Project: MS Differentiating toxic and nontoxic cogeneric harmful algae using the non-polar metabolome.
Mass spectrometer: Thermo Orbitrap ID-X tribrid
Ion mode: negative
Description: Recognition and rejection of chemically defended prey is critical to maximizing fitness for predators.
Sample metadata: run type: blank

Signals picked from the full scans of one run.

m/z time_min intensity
734.524 2.41 4.2e5
787.427 2.41 3.1e5
803.508 2.41 3.0e5
395.353 2.41 3.0e5
1357.060 2.41 2.3e5
784.427 2.41 2.1e5
367.322 2.41 1.9e5
871.495 2.41 1.9e5
781.428 2.41 1.9e5
427.201 2.41 1.4e5
597.413 2.41 1.3e5
430.195 2.41 1.3e5
775.467 2.41 1.3e5
562.245 2.42 1.8e5
397.369 2.42 1.5e5
362.941 2.42 1.3e5
473.307 2.42 1.3e5
1012.929 2.43 7.1e5
725.491 2.43 2.5e5
481.333 2.43 2.5e5
328.086 2.43 1.3e5
159.979 2.43 1.2e5
173.435 2.43 1.2e5
512.267 2.44 5.5e5
589.353 2.44 2.3e5
509.422 2.44 2.3e5
379.158 2.44 1.8e5
425.291 2.44 1.6e5
476.076 2.44 1.4e5
409.276 2.44 1.3e5
160.974 2.44 1.2e5
501.315 2.45 8.0e5
655.159 2.45 5.5e5
419.305 2.45 4.3e5
341.142 2.45 2.4e5
313.079 2.45 2.4e5
475.358 2.45 2.4e5
489.323 2.45 2.2e5
156.981 2.45 2.0e5
485.349 2.45 1.9e5
504.204 2.45 1.6e5
803.396 2.45 1.5e5
693.548 2.45 1.2e5
801.399 2.45 1.2e5
170.833 2.46 2.3e5
168.836 2.46 1.8e5
172.830 2.46 1.4e5
593.363 2.46 1.4e5
441.203 2.47 3.2e6
465.302 2.47 1.1e6
403.267 2.47 6.2e5
929.359 2.47 2.7e5
402.271 2.47 1.5e5
1043.337 2.48 2.1e5
533.290 2.48 1.4e5
396.218 2.49 1.3e5
1062.926 2.50 4.0e5
212.911 2.54 1.7e5
772.455 2.54 1.5e5
840.442 2.55 1.2e5
655.442 2.56 2.5e5
499.365 2.57 1.4e5
807.446 2.57 1.7e5
693.452 2.57 1.7e5
395.280 2.58 1.4e5
291.008 2.59 1.9e5
308.998 2.61 1.4e5
453.331 2.62 2.2e5
259.002 2.62 1.8e5
323.013 2.62 1.3e5
475.328 2.63 2.0e5
725.689 2.63 1.8e5
643.578 2.63 1.5e5
477.344 2.63 1.4e5
560.385 2.63 1.3e5
405.017 2.63 1.3e5
385.343 2.64 4.0e6
158.975 2.64 4.0e6
715.660 2.64 7.4e5
423.384 2.64 5.0e5
159.975 2.64 4.5e5
1112.923 2.64 3.7e5
499.322 2.64 3.6e5
594.395 2.64 1.6e5
459.363 2.64 1.5e5
821.678 2.64 1.5e5
400.156 2.64 1.2e5
467.315 2.64 1.2e5
375.315 2.65 3.9e6
355.158 2.65 3.1e6
729.178 2.65 2.4e6
165.041 2.65 4.4e5
356.158 2.65 3.7e5
313.079 2.65 3.5e5
925.747 2.65 3.1e5
374.132 2.65 3.0e5
719.149 2.65 2.9e5
384.935 2.65 2.4e5
1162.920 2.65 2.1e5
495.443 2.65 2.0e5
761.488 2.65 1.7e5
239.060 2.65 1.5e5
610.390 2.65 1.5e5
440.224 2.65 1.5e5
387.097 2.65 1.4e5
520.911 2.65 1.4e5
353.163 2.65 1.4e5
402.334 2.65 1.3e5
425.400 2.65 1.2e5
585.400 2.66 7.1e5
1063.942 2.66 6.9e5
493.427 2.66 3.7e5
156.981 2.66 2.0e5
316.948 2.66 1.5e5
1062.945 2.66 1.4e5
455.265 2.66 1.4e5
975.533 2.67 7.1e5
465.301 2.67 1.6e5
759.436 2.67 1.2e5
1043.520 2.67 1.2e5
405.299 2.68 2.9e5
1470.183 2.68 2.1e5
808.573 2.68 1.6e5
458.422 2.69 1.5e5
559.379 2.69 2.4e5
431.299 2.70 7.2e5
430.303 2.70 1.7e5
458.302 2.70 1.5e5
381.174 2.71 4.5e5
433.333 2.73 5.3e5
437.400 2.73 1.2e5
341.269 2.74 4.0e5
677.457 2.74 3.1e5
1081.905 2.74 1.3e5
723.595 2.75 2.8e7
722.599 2.75 6.3e6
403.307 2.75 2.6e6
393.278 2.75 2.1e6
457.227 2.75 1.9e6
791.583 2.75 9.7e5
443.368 2.75 5.6e5
780.521 2.75 3.0e5
790.587 2.75 2.7e5
927.558 2.75 1.9e5
1471.185 2.75 1.9e5
859.570 2.76 2.6e5
551.469 2.76 2.2e5
293.176 2.76 2.1e5
451.326 2.76 2.1e5
843.490 2.76 1.6e5
447.336 2.76 1.4e5
458.227 2.76 1.3e5
811.464 2.77 8.5e5
761.488 2.77 2.5e5
457.298 2.78 4.5e5
369.174 2.78 2.0e5
879.451 2.78 1.3e5
456.302 2.78 1.2e5
432.302 2.79 1.5e5
859.459 2.79 1.3e5
248.961 2.80 3.3e5
457.402 2.80 2.0e5
170.833 2.80 1.9e5
299.099 2.80 1.7e5
479.375 2.81 1.5e5
294.950 2.81 1.3e5
813.480 2.87 4.4e5
1003.564 2.87 3.9e5
761.488 2.88 1.2e5
580.339 2.89 1.2e5
803.197 2.90 1.4e6
239.060 2.90 3.0e5
793.168 2.90 1.5e5
871.184 2.90 1.2e5
403.346 2.95 1.4e6
771.723 2.95 4.2e5
413.375 2.96 2.0e6
527.353 2.96 4.0e5
481.363 2.96 3.0e5
465.432 2.96 2.3e5
781.752 2.96 1.5e5
612.194 2.98 1.4e5
610.197 2.99 1.5e5
828.517 3.00 1.6e5
839.495 3.00 1.5e5
564.344 3.01 8.9e5
346.177 3.01 1.6e5
212.911 3.05 1.9e5
673.409 3.08 1.5e5
158.975 3.09 3.2e6
159.975 3.09 3.8e5
170.833 3.09 2.8e5
172.830 3.09 1.9e5
156.981 3.09 1.5e5
383.189 3.10 5.8e6
384.189 3.10 5.8e5
381.195 3.10 3.3e5
452.923 3.10 2.9e5
316.948 3.10 2.5e5
412.192 3.10 2.0e5
520.911 3.10 1.9e5
479.357 3.10 1.8e5
283.265 3.10 1.6e5
446.906 3.10 1.2e5
402.163 3.11 7.2e5
666.453 3.11 4.0e5
471.400 3.11 3.5e5
650.458 3.11 2.8e5
841.511 3.11 2.8e5
384.935 3.11 2.7e5
863.200 3.11 2.7e5
588.897 3.11 1.6e5
397.889 3.11 1.3e5
362.941 3.11 1.3e5
428.187 3.12 2.4e5
168.836 3.12 2.2e5
1253.773 3.12 1.5e5
248.961 3.14 2.7e5
656.145 3.14 2.5e5
299.099 3.14 1.7e5
654.147 3.14 1.3e5
763.467 3.18 1.8e5
241.011 3.20 1.2e5
877.216 3.21 2.8e6
239.060 3.21 3.8e5
945.203 3.21 2.3e5
867.187 3.21 1.8e5
313.079 3.21 1.6e5
916.595 3.23 1.5e5
816.563 3.29 3.7e5
811.410 3.31 1.2e5
212.911 3.34 2.2e5
441.406 3.40 1.5e7
431.378 3.40 4.7e6
827.786 3.40 1.9e6
555.383 3.40 1.1e6
837.814 3.41 2.7e6
158.975 3.41 2.4e6
509.395 3.42 7.3e5
458.397 3.42 4.7e5
159.975 3.42 2.6e5
156.981 3.42 1.5e5
355.019 3.42 1.4e5
507.479 3.44 2.2e5
765.483 3.50 1.2e6
833.471 3.50 1.3e5
457.384 3.54 1.3e5
941.206 3.59 1.9e5
537.433 3.59 1.5e5
951.235 3.60 1.7e6
1019.222 3.60 2.5e5
313.079 3.60 1.7e5
1065.212 3.60 1.5e5
491.342 3.66 1.8e6
537.348 3.66 2.6e5
492.342 3.66 2.0e5
527.319 3.66 1.5e5
605.334 3.67 4.1e5
912.582 3.83 1.5e5
844.595 3.84 1.2e6
537.426 3.99 9.7e5
192.989 3.99 1.3e5
469.438 4.01 1.1e7
459.409 4.01 2.9e6
893.877 4.01 2.6e6
158.975 4.01 1.8e6
583.414 4.01 1.5e6
883.848 4.01 1.3e6
486.428 4.01 4.4e5
159.975 4.01 2.3e5
1025.254 4.03 2.8e6
313.079 4.03 1.9e5
239.060 4.03 1.2e5
1093.241 4.04 3.0e5
1015.225 4.04 2.4e5
165.041 4.04 1.4e5
1139.231 4.05 1.7e5
793.514 4.09 3.4e5
469.438 4.20 3.8e5
583.414 4.20 3.4e5
537.426 4.20 1.2e5
763.636 4.23 1.3e5
667.472 4.41 1.3e5
553.495 4.41 1.2e5
705.594 4.42 1.7e5
724.320 4.53 1.3e5
1091.242 4.55 2.4e5
1099.273 4.56 1.9e6
1167.261 4.56 3.2e5
1213.250 4.56 2.5e5
239.060 4.56 1.7e5
1089.244 4.57 2.1e5
753.347 4.68 4.1e5
639.369 4.68 3.3e5
751.349 4.68 2.8e5
637.371 4.68 2.7e5
497.470 4.78 7.3e6
611.446 4.78 1.9e6
487.441 4.78 1.9e6
949.939 4.78 1.6e6
565.456 4.78 1.1e6
939.911 4.78 9.6e5
514.460 4.78 3.9e5
159.975 4.79 1.6e5
513.457 4.83 2.0e5
523.486 4.84 9.1e5
637.461 4.85 2.9e5
637.461 4.99 4.9e5
591.471 4.99 1.4e5
513.457 4.99 1.3e5
523.486 5.00 4.6e5
649.454 5.12 2.4e5
1173.292 5.13 1.8e6
1241.279 5.13 2.8e5
1287.269 5.13 2.6e5
239.060 5.13 2.0e5
1163.263 5.13 1.9e5
571.497 5.24 2.0e5
695.503 5.25 8.9e5
581.526 5.25 8.7e5
649.513 5.25 3.6e5
639.477 5.64 1.3e6
593.487 5.65 5.2e5
515.472 5.66 7.8e5
995.974 5.66 3.0e5
525.501 5.69 3.1e6
542.492 5.69 2.6e5
819.699 5.70 2.7e5
1247.310 5.71 2.5e6
1315.298 5.71 3.9e5
551.517 5.71 3.7e5
1006.003 5.71 3.1e5
1362.288 5.71 2.9e5
313.079 5.71 2.0e5
1253.304 5.71 1.9e5
1361.288 5.71 1.9e5
1275.305 5.71 1.7e5
239.060 5.71 1.6e5
1238.283 5.72 3.1e5
1237.282 5.72 2.2e5
527.508 5.72 1.9e5
1273.308 5.72 1.2e5
551.517 5.88 2.2e5
665.493 5.89 2.1e5
761.657 5.92 3.2e5
626.547 6.17 2.1e5
609.557 6.18 2.1e6
723.535 6.18 1.5e6
677.545 6.18 7.3e5
599.528 6.18 5.1e5
1321.329 6.25 2.5e6
1435.307 6.25 2.8e5
1347.327 6.25 1.4e5
239.060 6.25 1.3e5
165.041 6.25 1.2e5
223.029 6.25 1.2e5
1389.317 6.26 4.0e5
1311.301 6.26 2.5e5
313.079 6.26 1.7e5
259.002 6.44 1.7e5
847.730 6.45 3.3e5
299.099 6.45 1.7e5
719.532 6.45 1.3e5
293.176 6.45 1.2e5
657.512 6.46 1.4e6
248.961 6.46 6.7e5
656.515 6.46 3.3e5
725.499 6.46 3.0e5
1210.005 6.46 2.2e5
455.014 6.46 1.3e5
1381.332 6.47 7.5e5
291.008 6.47 1.6e5
553.531 6.49 4.3e6
570.521 6.49 2.2e5
1062.065 6.49 1.8e5
667.508 6.50 7.9e5
543.504 6.50 6.4e5
621.518 6.50 4.2e5
579.547 6.52 5.9e5
693.524 6.52 1.2e5
623.573 6.53 1.2e5
1395.349 6.55 3.8e6
1463.336 6.55 4.8e5
1510.327 6.55 3.3e5
1385.320 6.55 2.7e5
239.060 6.55 2.7e5
1423.344 6.55 2.2e5
313.079 6.55 1.7e5
223.029 6.55 1.7e5
165.041 6.55 1.4e5
1421.346 6.55 1.3e5
1509.326 6.56 1.9e5
789.688 6.57 1.6e5
1455.352 6.65 2.2e5
1469.368 6.69 3.8e6
1538.355 6.69 5.9e5
1537.355 6.69 3.8e5
1459.340 6.69 3.2e5
313.079 6.69 2.4e5
1583.345 6.69 1.8e5
